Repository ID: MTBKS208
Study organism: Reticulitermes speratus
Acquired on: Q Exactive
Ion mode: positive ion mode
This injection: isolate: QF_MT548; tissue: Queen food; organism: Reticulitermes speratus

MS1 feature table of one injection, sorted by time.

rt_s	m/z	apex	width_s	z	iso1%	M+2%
2317	626.2350	2.4e4	26	-	-	-
2319	581.8300	1.2e5	10	-	-	-
2319	484.8979	9.6e4	10	-	-	-
2319	410.7870	7.8e4	12	-	-	-
2319	478.7756	7.4e4	10	-	-	-
2319	453.8100	6.5e4	10	-	-	-
2319	287.2351	5.6e4	270	-	-	-
2319	617.7145	5.1e4	10	-	-	-
2319	392.9937	4.6e4	14	-	-	-
2319	512.8226	4.4e4	10	-	-	-
2319	464.1268	4.2e4	214	-	-	-
2319	281.0997	2.6e4	21	-	-	-
2321	373.9631	4.0e4	26	-	-	-
2321	283.9360	3.2e4	40	-	-	-
2321	243.0428	2.7e4	16	-	-	-
2323	577.5186	8.3e4	11	-	-	-
2323	287.2083	4.5e4	27	-	-	-
2323	287.1712	3.3e4	20	-	-	-
2323	287.2004	3.0e4	23	-	-	-
2323	241.1436	2.5e4	26	-	-	-
2325	701.4736	6.2e4	11	-	-	-
2325	313.2726	5.8e4	13	-	-	-
2325	251.0468	5.5e4	71	-	-	-
2325	389.1119	2.4e4	54	-	-	-
2325	369.1256	2.3e4	35	-	-	-
2328	908.2584	2.6e4	24	-	-	-
2328	340.8382	2.5e4	10	-	-	-
2328	244.9236	2.3e4	69	-	-	-
2330	304.3054	1.2e5	80	1	18	-
2330	304.2769	6.3e4	44	-	-	-
2330	578.7714	2.9e4	64	-	-	-
2330	540.8045	2.6e4	36	-	-	-
2332	511.8294	3.0e4	57	-	-	-
2332	287.2723	2.8e4	108	-	-	-
2332	658.5102	2.7e4	25	-	-	-
2334	511.8003	2.4e4	69	-	-	-
2336	577.8358	1.3e5	9	-	-	-
2336	451.8143	1.2e5	13	-	-	-
2336	427.8144	1.0e5	13	-	-	-
2336	304.2249	8.1e4	65	-	-	-
